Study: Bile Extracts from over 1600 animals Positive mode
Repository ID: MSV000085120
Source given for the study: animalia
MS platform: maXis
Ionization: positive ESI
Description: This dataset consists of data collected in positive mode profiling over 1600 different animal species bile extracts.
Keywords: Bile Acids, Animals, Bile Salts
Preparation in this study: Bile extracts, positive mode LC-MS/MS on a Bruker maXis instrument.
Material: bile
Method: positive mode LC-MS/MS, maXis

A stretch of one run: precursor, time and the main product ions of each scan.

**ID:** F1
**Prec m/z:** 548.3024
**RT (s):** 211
m/z,RA
120.0779,5.5
207.1130,50.3
208.0605,4.1
208.1166,6.2
215.1390,100.0
216.1430,13.6
235.1101,21.4
335.2345,4.0
351.2279,4.8
$$$$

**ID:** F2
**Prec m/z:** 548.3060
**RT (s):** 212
m/z,RA
120.0814,6.4
157.1021,4.5
159.1207,5.2
203.1106,5.0
207.1144,53.7
208.0689,7.7
215.1390,100.0
225.1632,5.2
229.1582,5.2
235.1114,14.1
236.1096,5.7
317.2215,6.9
335.2356,15.2
351.2312,6.7
458.2215,5.0
460.2038,8.8
460.2477,10.7
478.2662,5.6
$$$$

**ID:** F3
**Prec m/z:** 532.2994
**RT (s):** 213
m/z,RA
126.0245,41.9
155.0846,16.0
199.1510,19.6
208.0665,35.1
209.1329,27.5
211.1535,29.0
215.1398,30.4
225.1667,17.7
227.1404,36.0
235.1503,14.4
253.1575,22.8
317.2244,40.6
335.2363,100.0
336.2409,29.1
353.2459,13.8
460.2482,64.6
461.2574,15.8
478.2591,17.8
$$$$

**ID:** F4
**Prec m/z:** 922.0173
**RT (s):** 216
m/z,RA
102.0193,3.8
187.1082,3.9
215.1336,3.6
244.1344,3.5
244.1601,3.7
305.0944,4.3
425.1330,3.6
469.1920,3.6
525.1578,3.5
554.2385,5.1
565.9628,3.6
576.2704,4.1
582.2968,4.0
606.3039,3.6
677.9899,4.2
790.0070,5.8
874.2932,3.5
922.0184,100.0
$$$$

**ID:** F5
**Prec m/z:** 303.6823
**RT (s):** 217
m/z,RA
108.0150,13.9
126.0239,100.0
127.0270,8.5
$$$$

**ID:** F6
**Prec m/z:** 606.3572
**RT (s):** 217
m/z,RA
155.0877,2.5
178.0888,2.7
187.1074,2.7
199.1741,3.7
207.1159,2.9
227.1773,4.4
229.1559,6.4
231.0948,2.8
377.1805,4.2
378.1634,2.6
480.3497,2.9
481.3449,10.3
482.2906,2.7
482.3448,3.1
561.3353,7.8
562.3341,4.9
566.1743,2.6
606.3586,100.0
$$$$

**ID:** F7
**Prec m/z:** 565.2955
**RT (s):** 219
m/z,RA
126.0084,5.5
131.0804,5.9
159.0600,6.5
159.1188,6.3
170.0696,5.8
187.0733,7.6
187.1058,5.6
208.0701,7.2
217.1614,14.7
229.1580,5.6
283.0608,5.8
300.1268,5.5
407.2185,5.5
440.2267,8.4
440.2802,28.6
441.2848,11.6
521.1627,5.6
565.2967,100.0
$$$$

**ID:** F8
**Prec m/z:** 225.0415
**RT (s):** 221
m/z,RA
125.0809,4.9
141.0742,4.7
156.9888,4.8
164.1096,4.7
178.1100,7.0
207.0326,6.7
209.0224,5.2
212.0562,5.8
225.0444,100.0
$$$$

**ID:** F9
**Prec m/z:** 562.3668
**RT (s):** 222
m/z,RA
126.0245,0.7
156.0766,0.7
201.1283,0.7
208.0708,1.0
217.1530,0.6
352.2339,0.6
420.3272,1.2
421.2811,0.7
436.3684,0.9
437.3522,15.4
438.3579,3.8
462.2278,0.6
462.2676,0.7
477.2763,2.6
478.2767,1.3
545.3092,1.0
562.3651,100.0
$$$$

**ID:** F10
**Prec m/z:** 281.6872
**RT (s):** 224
m/z,RA
105.0742,7.0
108.0111,4.2
120.0819,4.6
125.9949,5.0
126.0230,100.0
127.0229,6.1
133.1022,8.3
163.1408,4.6
186.1091,4.9
200.1467,4.0
207.1513,6.2
221.2010,7.7
241.1169,33.6
242.1300,4.7
280.1084,5.6
$$$$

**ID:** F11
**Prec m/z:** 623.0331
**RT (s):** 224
m/z,RA
287.9487,6.2
289.9406,9.5
331.9565,13.5
333.9501,5.5
351.9590,8.9
373.9617,5.0
393.9689,25.3
413.9752,14.7
415.9698,15.6
455.9881,20.2
457.9801,4.9
475.9951,21.7
477.9878,41.4
540.0058,100.0
541.0087,11.0
558.0156,34.1
559.0233,5.1
623.0300,96.1
$$$$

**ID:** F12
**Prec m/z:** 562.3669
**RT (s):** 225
m/z,RA
126.0244,14.7
155.0871,8.5
156.0801,8.3
168.0831,7.5
189.0966,8.1
208.0628,9.2
211.1045,7.6
217.1031,7.9
297.1254,8.0
317.1676,9.5
342.1396,7.2
418.1452,9.8
437.3529,24.2
438.3568,10.2
458.2189,7.7
501.1314,7.3
560.2679,21.4
562.3695,100.0
$$$$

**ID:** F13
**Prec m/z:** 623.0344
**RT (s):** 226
m/z,RA
125.9947,5.2
204.9750,5.2
289.9417,8.6
290.9248,5.3
331.9548,13.9
351.9602,9.5
393.9685,25.8
413.9742,13.1
415.9713,15.7
455.9878,22.5
457.9848,5.4
475.9925,23.3
477.9889,40.0
478.9915,6.5
540.0059,100.0
541.0123,17.1
558.0187,31.6
623.0338,96.2
$$$$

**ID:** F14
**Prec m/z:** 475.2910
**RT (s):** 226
m/z,RA
116.0745,4.6
120.0833,21.7
121.0876,7.3
126.0228,6.0
132.1028,4.1
183.1463,7.5
195.1127,5.2
207.1166,4.5
208.0679,6.9
215.1429,4.5
217.1349,7.8
219.1491,19.5
225.1609,4.6
229.1541,100.0
230.1576,7.3
231.1607,4.2
249.1540,4.2
$$$$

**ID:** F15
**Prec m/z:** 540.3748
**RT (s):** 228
m/z,RA
148.0052,24.0
185.1651,35.7
186.1657,4.9
208.0677,4.1
211.1477,4.2
213.1605,37.7
214.1635,4.9
215.1395,100.0
216.1423,5.2
229.1541,11.6
328.2253,6.5
380.1515,6.3
482.1761,7.1
484.2470,4.1
$$$$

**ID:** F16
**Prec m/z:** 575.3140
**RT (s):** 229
m/z,RA
120.0802,7.5
121.1076,6.3
126.0230,7.4
148.0025,10.4
194.1159,6.2
211.1419,10.1
213.1145,14.3
215.1374,8.2
229.1558,12.0
336.2356,6.3
348.1438,6.3
449.2989,6.7
450.2365,6.8
450.2985,24.3
454.2332,7.3
528.3062,8.1
573.2839,10.3
575.3120,100.0
$$$$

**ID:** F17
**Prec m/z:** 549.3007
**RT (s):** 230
m/z,RA
126.0228,5.0
148.0065,9.9
199.1496,3.8
207.1309,3.6
208.0703,3.0
217.1599,7.2
333.2261,4.3
351.2284,8.1
407.2212,4.7
409.2343,3.2
423.3068,4.2
424.2833,24.7
425.2440,3.3
425.2819,8.2
426.2905,2.7
427.2430,3.6
458.2373,3.1
549.2994,100.0
$$$$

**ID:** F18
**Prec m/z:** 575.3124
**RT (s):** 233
m/z,RA
234.1497,1.4
449.3183,2.3
450.2989,25.4
451.3049,7.8
452.3029,1.4
573.2992,1.3
575.3135,100.0
$$$$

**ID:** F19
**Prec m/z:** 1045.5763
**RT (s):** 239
m/z,RA
335.2352,18.1
460.2510,61.0
461.2535,16.4
462.2589,10.1
478.2610,68.8
479.2611,19.2
480.2648,9.4
496.2721,72.6
497.2714,18.8
498.2754,8.5
514.2841,66.8
515.2853,19.0
518.2517,13.1
532.2929,100.0
533.2923,28.5
534.2189,6.2
534.2944,8.3
536.2652,11.0
$$$$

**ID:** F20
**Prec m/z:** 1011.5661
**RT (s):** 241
m/z,RA
335.2355,10.1
337.2520,14.6
460.2505,38.9
461.2531,10.7
462.2654,100.0
463.2684,26.8
464.2675,6.7
478.2602,17.7
479.2665,5.5
480.2762,37.2
481.2786,9.8
496.2687,9.9
498.2871,19.1
499.2876,5.6
516.2949,6.0
$$$$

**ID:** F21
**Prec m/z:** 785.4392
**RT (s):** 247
m/z,RA
208.0643,9.5
337.2510,16.4
413.2639,7.1
462.2660,100.0
463.2689,28.0
464.2715,9.2
480.2756,36.9
481.2800,12.9
498.2889,25.2
499.2922,8.2
502.2595,7.2
516.2946,22.6
517.3036,6.1
520.2719,20.8
521.2703,7.1
538.2788,91.0
539.2833,32.2
540.2797,9.7
$$$$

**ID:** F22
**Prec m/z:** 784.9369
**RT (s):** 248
m/z,RA
208.0632,6.1
337.2500,14.8
413.2672,5.5
462.2653,100.0
463.2664,27.7
464.2639,7.6
480.2767,39.0
481.2788,13.0
498.2869,19.6
499.2884,7.2
502.2619,8.3
516.2967,24.4
517.2979,7.7
520.2681,21.1
521.2713,5.8
538.2800,86.1
539.2853,34.2
540.2834,10.0
$$$$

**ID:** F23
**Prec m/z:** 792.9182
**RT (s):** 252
m/z,RA
208.0640,6.1
337.2532,16.2
462.2674,100.0
463.2682,31.3
464.2755,8.9
480.2762,39.4
481.2775,9.6
498.2839,17.9
499.2968,8.5
500.2158,9.6
516.2983,19.9
517.2990,5.6
518.2275,4.3
520.2621,7.1
538.2821,26.5
539.2829,9.8
560.2692,5.2
$$$$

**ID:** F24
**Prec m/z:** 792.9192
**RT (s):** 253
m/z,RA
208.0640,9.7
337.2501,18.9
338.2552,6.8
462.2646,100.0
463.2702,29.6
464.2605,8.3
480.2732,32.0
481.2812,10.5
482.2631,5.0
498.2836,19.1
499.2916,5.3
500.2162,13.8
516.2973,18.7
517.3013,5.5
520.2741,7.3
538.2803,31.2
539.2833,9.0
560.2634,6.6
$$$$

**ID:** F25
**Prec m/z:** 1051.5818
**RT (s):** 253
m/z,RA
462.2665,46.3
463.2668,15.6
464.2693,5.2
480.2794,49.9
481.2753,15.7
482.2795,5.2
498.2895,40.7
499.2878,13.2
516.2987,100.0
517.2984,27.5
518.2993,10.9
520.2648,6.9
533.3248,6.9
538.2790,87.6
539.2823,23.7
540.2767,5.6
1031.5896,19.6
1032.5968,12.1
$$$$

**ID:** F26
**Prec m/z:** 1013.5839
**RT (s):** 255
m/z,RA
208.0616,5.0
337.2477,13.8
338.2568,4.9
462.2663,100.0
463.2702,27.8
464.2664,9.3
480.2054,4.9
480.2746,37.3
481.2819,9.5
498.2862,17.3
499.2862,7.2
516.3002,27.1
517.3003,8.1
$$$$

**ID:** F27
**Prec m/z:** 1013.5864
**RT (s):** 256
m/z,RA
208.0659,10.6
337.2539,19.1
338.2509,4.5
462.2656,100.0
463.2715,29.8
464.2697,8.5
480.2762,35.1
481.2773,10.4
498.2864,20.7
499.2943,6.6
516.2975,25.9
517.3025,10.8
$$$$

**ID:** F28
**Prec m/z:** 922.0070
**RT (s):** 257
m/z,RA
250.9159,2.0
313.1947,2.1
325.2651,1.5
337.2320,1.6
337.2526,1.9
409.1746,1.5
409.2080,1.8
462.2614,10.2
463.2579,3.8
464.2603,3.3
480.2814,2.9
538.2632,1.7
678.0074,1.8
789.9922,3.4
903.5443,1.6
922.0159,100.0
$$$$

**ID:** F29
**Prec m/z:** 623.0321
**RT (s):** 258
m/z,RA
269.9388,4.8
287.9497,5.4
289.9405,7.3
331.9528,11.4
333.9489,4.8
351.9561,8.4
393.9694,25.0
413.9755,15.2
415.9710,13.9
455.9882,18.6
457.9835,6.9
475.9934,23.5
477.9894,38.3
478.9859,4.6
540.0065,100.0
541.0076,10.5
558.0176,31.6
623.0323,93.8
$$$$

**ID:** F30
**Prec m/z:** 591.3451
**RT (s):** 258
m/z,RA
199.1451,1.1
208.0622,0.9
217.1586,2.8
250.1810,1.3
420.3230,1.1
465.3457,1.4
466.3300,20.5
467.3341,5.4
468.3363,1.1
512.3750,1.6
545.3483,1.5
554.2448,3.8
572.2570,5.0
591.3434,100.0
$$$$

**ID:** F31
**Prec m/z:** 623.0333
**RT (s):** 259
m/z,RA
269.9378,5.6
289.9439,7.9
331.9533,13.2
351.9598,8.6
393.9697,22.2
413.9734,13.0
415.9706,17.8
455.9872,21.3
457.9814,5.8
475.9926,24.8
477.9883,39.3
478.9839,5.8
500.3131,24.0
501.3197,6.8
540.0068,100.0
541.0101,12.0
558.0161,34.6
623.0326,91.0
$$$$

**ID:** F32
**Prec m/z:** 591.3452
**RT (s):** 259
m/z,RA
126.0245,1.2
217.1575,1.8
249.1677,1.2
250.1794,1.6
420.3240,1.2
465.3500,1.8
466.3300,23.0
467.3333,8.0
468.3371,1.2
512.3738,4.3
513.3666,1.7
545.3375,0.9
546.3435,1.1
554.2485,4.2
572.2546,5.4
589.3273,1.5
591.3438,100.0
$$$$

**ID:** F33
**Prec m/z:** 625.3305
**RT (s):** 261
m/z,RA
393.9735,5.9
455.9879,4.5
475.9971,4.2
477.9899,8.0
500.3158,12.0
540.0061,18.1
541.0103,5.6
558.0190,6.3
622.0283,100.0
623.0333,32.8
625.3296,51.0
$$$$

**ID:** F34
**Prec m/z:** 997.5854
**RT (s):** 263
m/z,RA
462.2658,4.2
464.2813,100.0
465.2846,26.9
466.2828,5.6
482.2917,40.6
483.2953,10.3
500.3025,14.6
$$$$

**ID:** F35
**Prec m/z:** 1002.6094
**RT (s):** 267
m/z,RA
464.2813,100.0
465.2844,32.5
466.2828,9.5
482.2914,15.3
483.2953,4.9
$$$$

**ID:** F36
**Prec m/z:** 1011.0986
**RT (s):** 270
m/z,RA
462.2670,10.6
464.2812,100.0
465.2858,26.2
466.2858,7.2
480.2777,8.4
482.2929,41.5
483.2980,11.5
484.2981,4.8
498.2875,7.7
500.3039,15.4
501.3062,4.6
504.2711,6.5
516.2969,12.6
522.2852,70.4
523.2892,21.6
524.2891,7.5
999.6055,9.4
1000.6115,4.9
$$$$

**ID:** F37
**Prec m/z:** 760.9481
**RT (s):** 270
m/z,RA
464.2805,100.0
465.2834,26.7
466.2847,7.0
482.2925,13.9
486.2643,22.6
487.2692,6.7
504.2747,23.9
505.2783,6.0
522.2842,51.5
523.2873,16.4
524.2863,5.1
$$$$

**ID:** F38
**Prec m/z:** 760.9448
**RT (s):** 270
m/z,RA
339.2692,4.0
462.2671,4.8
464.2818,100.0
465.2846,31.6
466.2812,9.0
482.2906,13.9
483.2961,4.2
486.2650,23.2
487.2669,6.8
504.2749,24.9
505.2809,6.9
522.2836,48.8
523.2870,17.3
524.2849,5.8
$$$$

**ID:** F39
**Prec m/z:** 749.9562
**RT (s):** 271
m/z,RA
464.2809,100.0
465.2852,29.1
466.2838,8.8
482.2909,11.9
483.2966,4.0
$$$$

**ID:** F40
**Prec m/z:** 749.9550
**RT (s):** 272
m/z,RA
464.2810,100.0
465.2855,32.0
466.2824,9.3
482.2920,12.1
$$$$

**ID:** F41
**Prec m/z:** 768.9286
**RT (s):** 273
m/z,RA
464.2805,100.0
465.2832,31.2
466.2826,6.9
482.2961,9.3
486.2606,9.0
502.2339,5.0
504.2719,10.3
522.2839,23.6
523.2829,5.4
$$$$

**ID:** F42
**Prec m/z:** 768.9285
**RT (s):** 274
m/z,RA
464.2803,100.0
465.2828,27.5
466.2820,9.2
482.2928,10.9
486.2668,9.1
502.2244,5.0
504.2722,7.0
522.2858,28.1
523.2886,7.2
$$$$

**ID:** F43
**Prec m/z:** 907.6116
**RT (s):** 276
m/z,RA
337.2527,14.7
338.2479,7.1
354.2156,6.9
354.2790,100.0
355.2788,21.4
356.2845,7.1
372.2844,33.3
373.2609,6.2
373.2953,11.8
390.2415,5.0
390.2748,7.0
390.3059,6.1
391.3037,5.8
408.3066,29.5
409.3143,7.2
415.2001,5.6
464.2812,84.3
465.2842,17.5
$$$$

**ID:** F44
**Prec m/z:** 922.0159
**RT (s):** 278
m/z,RA
126.0246,2.0
191.0908,2.0
215.1806,2.2
340.2589,2.7
343.1886,2.1
351.2007,2.2
462.1938,3.0
464.2029,2.2
464.2856,10.6
465.2680,4.1
482.2377,2.1
482.3014,2.3
500.2956,2.1
501.3055,2.1
522.2850,3.5
653.3238,2.0
789.9878,3.8
922.0144,100.0
$$$$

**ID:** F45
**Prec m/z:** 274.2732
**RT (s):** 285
m/z,RA
102.0899,1.0
106.0887,6.8
121.0987,1.0
123.1180,1.0
139.0810,1.4
147.1214,1.0
149.1315,1.3
153.0945,1.0
191.1369,1.5
195.1394,5.7
196.1418,1.9
212.2380,1.1
230.2493,2.4
242.0075,1.0
256.2183,1.6
256.2604,18.0
257.2718,2.7
274.2723,100.0
$$$$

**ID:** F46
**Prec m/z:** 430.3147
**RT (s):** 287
m/z,RA
95.0913,7.6
123.1158,7.8
125.0996,10.3
135.1173,12.1
139.1138,10.8
144.1021,16.1
149.1353,10.9
205.1966,18.0
223.2054,25.1
251.2060,16.3
269.2161,7.8
287.2193,49.2
288.2251,9.7
325.2370,23.0
371.2372,7.6
395.2915,8.4
413.2964,10.1
430.3140,100.0
$$$$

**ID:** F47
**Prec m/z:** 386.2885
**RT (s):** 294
m/z,RA
95.0871,50.2
96.0915,8.8
97.1051,7.1
103.0350,4.7
109.1037,56.2
110.1071,9.7
123.1174,29.0
144.1033,28.8
145.1045,4.6
165.1627,38.4
166.1738,7.4
173.0404,4.9
183.1410,6.9
183.1781,37.4
184.1734,4.4
189.1588,7.3
327.2142,5.4
386.2873,100.0
$$$$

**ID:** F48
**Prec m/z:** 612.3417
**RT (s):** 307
m/z,RA
109.1094,4.5
126.0237,100.0
141.0202,6.4
145.1013,6.0
147.1207,6.0
191.1851,6.4
243.1966,4.5
255.2028,4.6
257.1911,5.5
275.2807,5.5
365.3232,9.5
383.3326,22.0
384.3064,4.8
384.3290,6.0
418.2953,23.0
419.2959,6.1
420.2977,4.6
589.2725,7.7
$$$$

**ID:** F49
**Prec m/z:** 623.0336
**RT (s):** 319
m/z,RA
289.9444,9.1
331.9532,14.8
351.9572,12.1
353.9552,4.7
391.9728,5.1
393.9698,27.3
413.9724,13.4
415.9741,13.8
455.9872,22.1
457.9861,5.6
475.9940,22.3
477.9868,38.0
478.9808,5.0
540.0063,100.0
541.0092,11.7
558.0175,35.8
559.0198,4.8
623.0338,87.1
$$$$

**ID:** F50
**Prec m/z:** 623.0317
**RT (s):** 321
m/z,RA
125.9929,4.5
289.9422,10.0
331.9523,14.6
351.9560,9.9
353.9537,5.0
393.9698,25.8
395.9657,6.0
413.9737,11.8
415.9737,14.8
455.9894,20.1
457.9849,6.4
475.9938,25.8
477.9893,41.9
478.9778,5.4
540.0051,100.0
541.0085,10.9
558.0172,33.8
623.0307,97.1
$$$$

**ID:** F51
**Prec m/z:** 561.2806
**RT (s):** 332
m/z,RA
104.1101,6.9
142.9391,100.0
144.9331,6.2
145.0996,6.2
146.9843,5.1
148.0057,13.5
163.1528,5.1
187.1474,5.2
188.0691,7.5
215.1787,4.4
216.1891,7.5
381.3143,7.0
441.2753,4.1
441.3230,8.5
442.3451,5.3
505.2257,10.4
506.3201,7.7
528.3224,10.5
$$$$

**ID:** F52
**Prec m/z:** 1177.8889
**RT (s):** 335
m/z,RA
357.2769,100.0
358.2803,25.3
375.2876,11.8
$$$$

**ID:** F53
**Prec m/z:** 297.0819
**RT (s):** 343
m/z,RA
100.0836,6.1
131.0909,6.7
169.0482,6.3
174.9829,6.8
207.0338,11.3
225.0425,51.4
227.0316,10.6
229.0151,8.6
247.0156,5.9
265.0148,10.0
267.0013,28.7
268.0019,28.5
281.0505,19.1
282.0598,6.1
282.9717,12.1
283.0321,100.0
284.0273,34.0
285.0174,24.3
$$$$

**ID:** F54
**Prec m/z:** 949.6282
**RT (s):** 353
m/z,RA
104.1094,12.7
184.0741,32.6
478.3299,6.1
496.3380,100.0
497.3411,26.5
498.3472,4.8
518.3217,7.5
$$$$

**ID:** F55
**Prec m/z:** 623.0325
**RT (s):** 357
m/z,RA
287.9484,6.1
289.9465,7.7
291.9361,6.6
292.9199,5.4
331.9542,15.9
351.9565,9.4
391.9736,5.4
393.9681,23.9
413.9768,16.4
415.9705,7.8
455.9828,14.8
457.9833,7.4
475.9937,21.3
477.9895,37.4
540.0046,92.5
541.0131,9.5
558.0195,37.7
623.0303,100.0
$$$$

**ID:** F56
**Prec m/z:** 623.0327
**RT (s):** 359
m/z,RA
165.0913,25.1
289.9434,7.7
290.9249,6.6
331.9553,9.1
351.9598,9.6
353.9536,6.5
393.9689,19.7
413.9757,14.6
415.9714,18.1
455.9839,18.5
457.9800,9.2
475.9890,21.6
477.9888,38.3
478.9882,6.7
540.0034,97.2
541.0118,12.5
558.0216,31.4
623.0320,100.0
$$$$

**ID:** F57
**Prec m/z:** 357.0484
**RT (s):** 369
m/z,RA
135.0820,28.7
137.0241,19.0
137.0613,100.0
149.0998,28.7
159.1192,29.5
164.1130,21.8
221.1806,25.1
229.0952,23.6
231.1724,22.3
258.2026,19.2
277.1618,19.7
295.1911,21.0
325.9945,35.9
337.3463,20.0
340.3511,56.7
343.0019,50.5
344.9702,20.3
354.3400,50.0
$$$$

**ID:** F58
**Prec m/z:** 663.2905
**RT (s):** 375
m/z,RA
98.9856,6.7
155.0104,33.7
173.0291,10.1
211.0305,4.8
229.0486,11.3
234.9801,17.9
291.0027,7.4
319.2616,4.6
337.2718,100.0
338.2724,25.9
526.2886,8.9
622.0267,6.0
$$$$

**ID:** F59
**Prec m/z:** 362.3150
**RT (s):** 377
m/z,RA
96.0871,1.3
114.0694,1.1
124.0465,1.7
126.0661,8.8
127.0735,1.9
138.0713,3.7
139.0763,14.5
140.0848,3.2
152.0791,3.1
153.0907,1.6
166.1036,1.0
264.2799,0.9
275.1580,1.0
278.2846,1.5
292.2954,5.6
320.2984,1.3
334.3181,2.3
362.3151,100.0
$$$$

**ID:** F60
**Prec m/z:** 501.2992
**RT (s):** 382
m/z,RA
120.9675,4.8
195.0038,10.7
341.3023,20.6
381.2997,4.2
443.2479,13.6
461.2609,100.0
462.2667,7.3
$$$$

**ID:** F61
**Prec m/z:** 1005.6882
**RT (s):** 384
m/z,RA
104.1099,9.0
184.0744,25.2
506.3582,4.8
524.3687,100.0
525.3720,30.1
526.3745,5.2
$$$$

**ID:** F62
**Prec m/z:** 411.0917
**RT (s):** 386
m/z,RA
121.0711,7.5
170.0812,5.7
183.1163,6.4
184.0754,17.3
188.0605,7.1
216.0007,4.7
225.0379,6.0
225.0791,7.3
226.0402,8.7
227.0387,14.8
228.0369,8.7
308.3345,5.5
326.3110,6.6
358.0807,5.7
376.3332,6.5
377.3410,7.8
411.0924,100.0
$$$$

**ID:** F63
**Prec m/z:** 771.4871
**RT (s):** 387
m/z,RA
104.1068,0.6
133.0894,1.2
184.0755,0.5
247.2062,0.6
248.2067,0.9
292.2359,0.9
487.2733,1.7
524.3610,0.6
546.3583,1.6
771.4844,100.0
$$$$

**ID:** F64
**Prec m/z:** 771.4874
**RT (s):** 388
m/z,RA
104.1109,1.3
133.0827,1.0
165.0956,0.6
166.0913,0.8
176.9952,0.5
184.0735,1.8
259.1168,0.5
292.2329,1.0
487.2188,0.7
487.2739,2.2
488.2837,0.8
524.3782,1.1
546.3436,1.5
630.3600,0.6
771.4877,100.0
$$$$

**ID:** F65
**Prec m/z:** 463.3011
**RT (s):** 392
m/z,RA
111.0435,1.0
127.0394,1.0
171.0609,1.7
188.0644,1.8
199.0997,1.3
215.0873,1.6
218.0750,1.5
294.2686,1.6
294.3138,12.5
312.3174,2.7
337.1638,2.5
338.1676,1.0
364.3318,6.5
365.3273,1.9
377.1889,2.4
392.2884,0.8
448.3265,1.1
463.2994,100.0
$$$$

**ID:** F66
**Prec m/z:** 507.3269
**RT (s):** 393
m/z,RA
104.1087,22.7
125.0007,5.4
184.0735,34.9
381.1841,1.4
507.3269,100.0
$$$$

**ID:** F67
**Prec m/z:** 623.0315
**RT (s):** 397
m/z,RA
168.0037,5.1
287.9485,5.6
289.9446,7.0
331.9556,15.4
351.9567,11.4
353.9571,7.6
393.9696,27.2
413.9818,12.7
415.9666,10.2
455.9895,20.7
457.9809,6.7
475.9964,22.7
477.9850,34.5
478.9757,6.6
540.0056,100.0
541.0187,14.2
558.0200,34.0
623.0320,97.0
$$$$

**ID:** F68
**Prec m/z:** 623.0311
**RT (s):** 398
m/z,RA
125.9967,5.2
289.9445,7.5
329.9545,7.0
331.9505,16.8
351.9528,12.2
353.9471,5.4
393.9702,20.5
413.9807,16.4
415.9718,12.5
455.9884,22.6
475.9173,6.1
475.9921,15.8
477.9873,33.4
478.9864,6.0
540.0059,100.0
541.0056,12.2
558.0182,34.7
623.0338,99.2
$$$$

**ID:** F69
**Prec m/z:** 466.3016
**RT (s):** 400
m/z,RA
105.0684,13.2
119.0504,17.4
123.0418,19.6
133.1048,13.6
136.0786,100.0
155.0099,10.9
165.0585,74.4
175.1509,11.1
182.0808,37.3
203.1848,11.7
204.0651,20.1
287.2323,10.1
294.3167,90.9
295.3112,20.0
312.3239,13.9
448.3210,10.7
463.3146,10.8
466.2974,10.8
$$$$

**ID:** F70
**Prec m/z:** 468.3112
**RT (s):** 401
m/z,RA
105.0756,16.9
117.0708,9.7
119.0470,11.5
123.0489,29.9
131.0872,11.8
133.1016,9.7
136.0773,96.8
147.0468,22.0
157.1059,10.0
165.0555,100.0
171.1180,15.4
182.0776,41.2
203.1785,11.9
287.2443,10.1
294.3123,61.2
295.3169,20.8
312.3107,12.4
368.3509,10.0
$$$$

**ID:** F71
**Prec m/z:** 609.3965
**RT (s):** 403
m/z,RA
165.0863,19.4
165.1394,2.9
166.0936,6.7
172.0927,3.0
175.0793,4.3
194.0921,3.8
216.9837,4.1
243.1109,4.3
284.1938,3.3
299.0627,4.8
309.2078,8.1
311.1187,3.5
495.1102,2.9
541.2738,3.5
607.3700,3.0
609.3931,100.0
$$$$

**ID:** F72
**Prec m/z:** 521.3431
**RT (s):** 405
m/z,RA
104.1103,17.3
125.0000,4.7
148.0036,5.2
184.0741,100.0
506.3635,4.3
521.3457,22.8
$$$$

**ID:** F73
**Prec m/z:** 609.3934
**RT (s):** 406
m/z,RA
151.1475,4.2
165.0912,5.4
170.0666,4.7
188.0684,5.2
241.1027,3.9
244.1739,4.2
341.3226,4.9
445.2218,4.3
469.2440,3.9
487.2891,3.9
609.3961,100.0
$$$$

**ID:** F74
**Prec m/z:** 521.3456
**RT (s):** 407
m/z,RA
104.1098,20.5
148.0023,4.3
184.0750,100.0
185.0788,4.4
506.3660,6.1
521.3448,41.9
$$$$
